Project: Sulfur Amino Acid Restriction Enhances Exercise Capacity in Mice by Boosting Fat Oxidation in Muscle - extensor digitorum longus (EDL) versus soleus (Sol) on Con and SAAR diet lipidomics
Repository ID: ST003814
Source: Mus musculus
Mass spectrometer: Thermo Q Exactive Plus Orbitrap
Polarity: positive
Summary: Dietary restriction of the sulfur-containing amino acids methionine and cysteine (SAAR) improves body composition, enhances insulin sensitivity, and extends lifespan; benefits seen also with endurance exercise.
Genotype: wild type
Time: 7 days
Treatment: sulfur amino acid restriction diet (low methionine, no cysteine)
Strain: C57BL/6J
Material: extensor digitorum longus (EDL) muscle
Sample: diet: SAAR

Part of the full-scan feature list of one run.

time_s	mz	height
703	376.232	3.3e4
703	404.243	2.9e4
704	612.163	4.5e4
704	490.301	4.3e4
704	591.429	3.9e4
704	280.263	3.4e4
704	708.608	2.9e4
706	382.170	6.9e4
706	982.891	4.0e4
706	432.259	3.7e4
706	804.718	3.6e4
706	744.661	2.8e4
709	460.290	4.3e4
709	547.403	2.8e4
710	701.031	4.8e4
710	690.406	4.0e4
710	716.665	3.8e4
712	643.576	9.7e4
712	552.196	9.7e4
712	705.637	6.5e4
712	272.185	6.4e4
712	838.559	6.4e4
712	690.019	6.1e4
712	645.628	4.9e4
712	571.429	4.0e4
712	594.944	3.7e4
712	547.288	3.6e4
712	518.259	3.3e4
712	553.389	2.9e4
713	750.600	2.3e5
713	268.263	1.2e5
713	254.247	1.2e5
713	439.251	8.7e4
713	296.294	7.7e4
713	390.278	5.9e4
713	612.504	4.3e4
713	628.499	4.3e4
713	446.274	3.9e4
713	558.421	3.7e4
713	450.306	3.4e4
714	303.304	2.8e5
714	376.297	2.1e5
714	338.140	1.6e5
714	442.326	9.4e4
714	494.566	6.4e4
714	574.316	5.9e4
714	411.394	5.7e4
714	284.266	4.9e4
714	414.321	4.4e4
714	635.456	4.2e4
714	368.425	3.5e4
714	354.336	3.2e4
714	702.400	3.0e4
716	283.282	6.0e4
716	589.948	5.8e4
716	305.157	5.1e4
716	595.281	4.7e4
716	427.378	4.0e4
716	453.343	3.3e4
717	420.404	1.3e5
717	369.383	1.0e5
717	442.228	8.9e4
717	403.378	7.0e4
717	647.570	4.8e4
717	323.146	4.6e4
717	364.160	3.7e4
717	346.222	3.2e4
719	430.258	6.1e4
719	386.381	4.8e4
719	394.177	4.7e4
719	701.020	3.9e4
719	752.760	3.7e4
720	484.384	6.7e4
720	719.621	4.7e4
720	265.180	4.7e4
720	425.360	4.1e4
720	263.164	3.7e4
720	729.591	3.4e4
720	399.358	3.2e4
720	402.248	2.9e4
722	787.705	6.4e4
722	442.425	5.8e4
722	518.332	5.1e4
722	438.227	4.8e4
722	602.354	4.8e4
722	366.305	4.2e4
722	414.284	4.1e4
722	440.279	4.0e4
722	472.326	3.9e4
722	283.115	3.6e4
722	889.779	3.4e4
723	483.271	2.1e5
723	293.208	7.3e4
723	416.263	6.2e4
723	321.240	6.2e4
723	430.279	5.7e4
723	400.269	5.5e4
723	453.224	5.5e4
723	504.317	5.4e4
723	826.760	5.1e4
723	542.441	4.9e4
723	266.172	4.8e4
723	446.274	4.6e4
723	420.295	4.5e4
723	478.301	4.1e4
723	929.293	3.9e4
723	690.019	3.7e4
723	360.238	3.7e4
723	297.242	3.3e4
724	423.214	3.0e5
724	460.363	2.7e5
724	932.329	1.8e5
724	329.242	1.2e5
724	612.163	1.1e5
724	500.337	1.1e5
724	906.313	9.4e4
724	560.394	8.6e4
724	474.306	8.4e4
724	418.279	8.1e4
724	878.283	7.9e4
724	879.283	7.1e4
724	916.278	7.1e4
724	709.025	6.9e4
724	432.295	6.5e4
724	915.278	6.2e4
724	705.631	5.9e4
724	386.253	5.1e4
724	667.319	4.9e4
724	472.290	4.9e4
724	862.752	4.8e4
724	582.545	4.7e4
724	295.115	4.6e4
724	372.238	4.2e4
724	492.316	4.2e4
724	848.629	4.2e4
724	534.364	4.1e4
724	532.348	4.1e4
724	464.322	4.1e4
724	396.331	3.9e4
724	615.487	3.8e4
724	390.248	3.7e4
724	562.358	3.5e4
724	781.572	3.4e4
724	500.322	3.4e4
724	280.263	3.4e4
724	488.358	3.2e4
726	590.196	1.4e5
726	471.214	1.1e5
726	840.776	5.4e4
726	406.279	5.3e4
726	504.353	4.8e4
726	506.332	4.7e4
726	267.120	4.6e4
726	689.982	4.3e4
726	444.331	4.3e4
726	332.292	4.3e4
726	576.374	4.2e4
726	416.300	4.1e4
726	269.247	3.6e4
726	534.327	3.5e4
727	386.272	1.5e5
727	460.290	5.3e4
727	490.337	5.1e4
727	516.353	4.5e4
727	476.285	4.5e4
729	451.303	9.3e4
729	650.005	9.0e4
729	824.542	4.4e4
729	445.223	3.8e4
729	418.244	3.7e4
730	357.147	5.4e4
730	964.714	3.8e4
731	696.698	3.6e4
731	536.394	3.1e4
733	738.745	2.9e5
733	359.352	9.0e4
733	695.678	8.1e4
733	848.735	5.7e4
733	796.750	5.1e4
733	341.174	4.7e4
733	770.734	4.6e4
733	527.435	4.1e4
733	547.403	3.7e4
734	517.256	8.0e4
734	623.386	6.9e4
734	619.612	5.8e4
734	808.511	4.9e4
736	520.333	4.3e4
736	685.566	3.8e4
737	357.318	4.7e4
737	571.461	3.9e4
737	536.165	3.6e4
737	268.263	3.4e4
737	332.292	3.1e4
739	678.506	2.9e5
739	767.676	1.2e5
739	830.734	7.4e4
739	689.019	4.4e4
739	523.299	3.7e4
740	802.702	1.7e5
740	743.676	6.4e4
740	358.309	5.6e4
740	701.026	5.4e4
740	453.477	5.1e4
740	386.381	4.3e4
740	547.288	3.8e4
741	728.522	1.9e5
741	773.696	7.2e4
741	439.462	5.9e4
741	761.722	4.2e4
741	326.313	4.0e4
741	337.329	3.9e4
743	414.411	7.9e4
743	768.681	6.9e4
743	790.588	6.1e4
743	334.186	5.0e4
743	844.750	4.6e4
743	817.644	4.4e4
743	645.627	3.9e4
743	305.157	3.7e4
743	566.347	3.6e4
743	746.561	3.6e4
743	729.592	3.4e4
743	656.531	2.9e4
744	498.451	9.0e4
744	761.583	4.2e4
744	441.372	3.9e4
744	610.184	3.8e4
744	708.028	3.8e4
744	472.217	3.4e4
744	546.364	3.3e4
746	352.357	6.1e4
746	251.200	5.2e4
746	269.211	5.2e4
746	744.591	4.3e4
746	297.242	3.7e4
746	472.435	3.6e4
747	475.462	1.7e5
747	479.482	1.5e5
747	461.446	1.3e5
747	487.462	5.9e4
747	581.561	5.2e4
747	558.421	4.1e4
747	281.247	3.8e4
749	496.509	1.2e5
749	492.317	4.2e4
749	443.388	4.1e4
749	667.614	3.8e4
750	518.420	1.1e5
750	506.420	9.2e4
750	602.354	5.0e4
750	551.240	4.6e4
750	516.353	4.5e4
750	834.527	4.0e4
750	284.266	3.6e4
750	740.598	3.3e4
750	480.425	3.2e4
750	414.284	3.0e4
751	266.256	4.8e4
751	438.227	3.7e4
751	339.141	3.4e4
751	426.321	3.2e4
753	762.744	1.0e5
753	269.247	3.9e4
754	726.503	6.3e4
754	371.326	5.6e4
754	374.253	4.2e4
756	750.744	2.2e5
756	441.297	6.7e4
756	781.571	4.7e4
756	252.167	4.0e4
756	432.259	3.7e4
756	612.504	3.2e4
757	802.537	1.4e5
757	591.430	3.5e4
757	656.531	3.4e4
759	782.548	1.1e5
759	689.559	8.3e4
759	761.501	6.0e4
759	667.602	5.6e4
759	848.629	3.8e4
759	687.415	3.7e4
759	430.258	3.6e4
759	685.566	3.3e4
760	752.537	1.7e5
760	738.522	1.6e5
760	682.460	1.6e5
760	764.537	1.5e5
760	665.433	1.4e5
760	806.569	1.3e5
760	765.661	1.2e5
760	934.640	1.2e5
760	779.677	1.1e5
760	651.640	9.9e4
760	266.284	5.8e4
760	483.408	4.2e4
760	394.178	4.2e4
760	441.393	4.2e4
760	964.714	4.2e4
760	518.369	4.0e4
760	698.369	3.7e4
761	705.589	2.6e5
761	700.635	1.7e5
761	772.693	1.5e5
761	741.661	1.4e5
761	742.682	1.3e5
761	399.346	9.9e4
761	828.719	8.2e4
761	400.287	7.8e4
761	842.734	4.9e4
761	434.274	4.5e4
761	402.284	4.5e4
761	637.469	4.1e4
761	440.279	4.1e4
761	311.294	3.9e4
761	804.544	3.7e4
761	326.313	3.6e4
761	568.478	3.2e4
763	572.437	5.0e4
763	799.711	4.1e4
764	719.569	1.6e5
764	626.215	8.3e4
764	488.394	7.4e4
764	536.165	5.0e4
764	999.870	4.3e4
764	746.562	3.5e4
766	522.597	2.3e5
766	766.559	1.4e5
766	577.519	1.0e5
766	686.182	8.2e4
766	731.657	4.9e4
766	371.162	4.9e4
767	728.522	1.1e5
767	692.523	8.3e4
767	698.455	5.8e4
767	472.435	4.6e4
767	283.282	4.5e4
767	710.025	3.9e4
767	520.333	3.7e4
769	780.568	7.2e4
769	680.480	5.6e4
769	702.214	4.7e4
769	626.591	4.0e4
770	362.339	9.3e4
770	781.458	5.0e4
770	445.223	3.6e4
771	433.331	8.5e4
771	933.547	7.9e4
771	371.334	7.3e4
771	911.565	6.5e4
771	651.535	5.4e4
773	928.591	2.3e5
773	887.565	1.7e5
773	344.315	6.0e4
773	660.602	4.9e4
773	430.258	4.5e4
773	690.019	4.2e4
773	430.279	3.8e4
774	752.519	1.7e5
774	627.534	1.6e5
774	874.760	1.2e5
776	909.546	1.5e5
776	776.519	9.0e4
776	269.247	3.5e4
777	623.312	1.4e5
777	666.428	1.0e5
777	446.311	5.9e4
777	488.322	5.2e4
777	558.421	4.2e4
779	649.402	2.3e5
779	696.475	1.8e5
779	712.469	1.7e5
779	736.506	8.9e4
779	796.564	8.4e4
779	794.547	7.7e4
779	722.490	6.7e4
779	263.237	4.8e4
779	476.285	4.1e4
779	490.301	3.8e4
780	388.354	1.3e5
780	338.284	9.7e4
780	768.532	8.6e4
780	679.449	7.2e4
780	371.326	5.1e4
780	571.461	4.3e4
781	646.011	6.5e4
783	858.525	2.2e5
783	429.372	8.7e4
783	880.507	8.1e4
783	930.607	6.9e4
783	788.543	5.9e4
783	531.271	5.9e4
783	460.327	4.8e4
783	733.547	4.7e4
784	718.537	1.7e5
784	478.368	1.3e5
784	423.177	5.2e4
784	551.240	4.8e4
784	340.259	3.9e4
786	794.806	5.2e4
